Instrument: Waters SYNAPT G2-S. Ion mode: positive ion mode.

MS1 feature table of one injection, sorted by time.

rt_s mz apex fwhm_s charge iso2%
190 449.175 5.6e3 15 - -
190 265.141 3.4e3 25 - -
195 463.154 2.3e4 12 1 -
195 247.132 9.7e3 16 - -
195 387.160 8.4e3 16 - -
195 427.155 7.3e3 16 - -
195 187.111 4.1e3 16 - -
195 201.126 4.0e3 16 - -
195 219.137 2.6e3 16 - -
198 272.184 9.5e4 16 1 -
198 304.210 8.3e4 16 - -
198 345.150 2.1e4 16 - -
198 330.226 1.9e4 23 1 -
198 213.111 9.0e3 32 - -
198 483.144 6.0e3 23 - -
198 188.069 3.4e3 21 - -
198 492.182 3.3e3 20 - -
198 273.166 2.7e3 16 - -
203 385.144 3.9e4 16 1 -
203 284.184 3.3e4 16 - -
203 454.205 4.2e3 21 - -
203 401.112 3.8e3 25 - -
203 269.135 3.7e3 35 - -
206 221.077 4.2e4 20 - -
206 181.085 3.5e4 25 - -
206 135.080 1.8e4 16 - -
206 429.183 6.8e3 20 1 -
206 163.075 6.2e3 16 - -
206 469.175 5.1e3 20 1 -
206 293.135 4.5e3 16 - -
206 117.069 4.0e3 16 - -
206 413.263 2.6e3 121 - -
211 462.230 1.5e4 25 1 -
211 225.109 1.2e4 15 - -
211 447.194 5.1e3 15 - -
211 330.134 4.6e3 20 1 -
211 411.197 3.9e3 15 - -
214 170.059 1.4e5 12 - -
214 332.241 6.8e4 16 1 -
214 425.140 9.4e3 16 - -
214 367.134 7.1e3 20 - -
214 130.049 6.6e3 16 - -
214 115.054 6.2e3 16 - -
214 191.106 6.1e3 16 - -
214 129.066 4.6e3 16 - -
214 295.150 3.9e3 20 - -
214 147.077 3.0e3 16 - -
214 163.111 2.8e3 20 - -
214 354.225 2.7e3 25 - -
218 342.225 2.5e4 28 - -
218 471.216 8.6e3 15 1 -
218 365.118 6.6e3 20 - -
218 255.119 5.6e3 15 - -
218 407.165 3.7e3 32 - -
218 316.210 3.1e3 48 - -
218 261.109 2.7e3 12 - -
223 483.144 3.3e4 20 1 5
223 302.194 2.9e4 13 - -
223 267.120 1.9e4 25 - -
223 130.065 7.9e3 16 - -
223 249.111 5.5e3 28 - -
223 307.113 5.3e3 16 - -
223 359.129 4.3e3 12 - -
223 304.156 4.0e3 20 - -
223 165.054 3.2e3 16 - -
223 499.113 3.1e3 13 - -
226 383.128 6.5e4 16 1 -
226 358.220 8.6e3 35 - -
226 207.100 7.8e3 16 - -
226 473.196 4.0e3 32 - -
226 167.106 2.9e3 16 - -
231 233.116 1.2e4 16 - -
231 425.141 1.0e4 13 1 -
231 137.059 5.3e3 20 - -
231 407.130 5.1e3 16 1 -
231 131.049 3.9e3 28 - -
231 481.129 3.7e3 16 - -
231 443.152 3.2e3 21 - -
231 189.090 2.9e3 33 - -
231 103.054 2.7e3 16 - -
231 263.087 2.7e3 20 - -
234 185.114 1.1e4 13 - -
234 476.185 8.9e3 12 - -
234 273.074 7.3e3 16 - -
234 274.200 6.1e3 28 - -
234 251.125 4.7e3 16 - -
234 455.207 3.0e3 12 - -
239 421.144 6.9e3 20 - -
239 311.145 4.0e3 15 - -
239 409.145 3.8e3 48 - -
239 199.180 2.8e3 15 - -
246 265.103 8.1e3 28 1 -
246 391.131 4.2e3 15 - -
246 471.180 3.7e3 15 - -
246 326.194 3.0e3 12 - -
246 287.088 2.7e3 12 - -
251 509.159 1.2e4 25 - -
251 451.190 3.2e3 16 - -
251 333.130 3.2e3 33 - -
259 130.065 1.8e4 25 - -
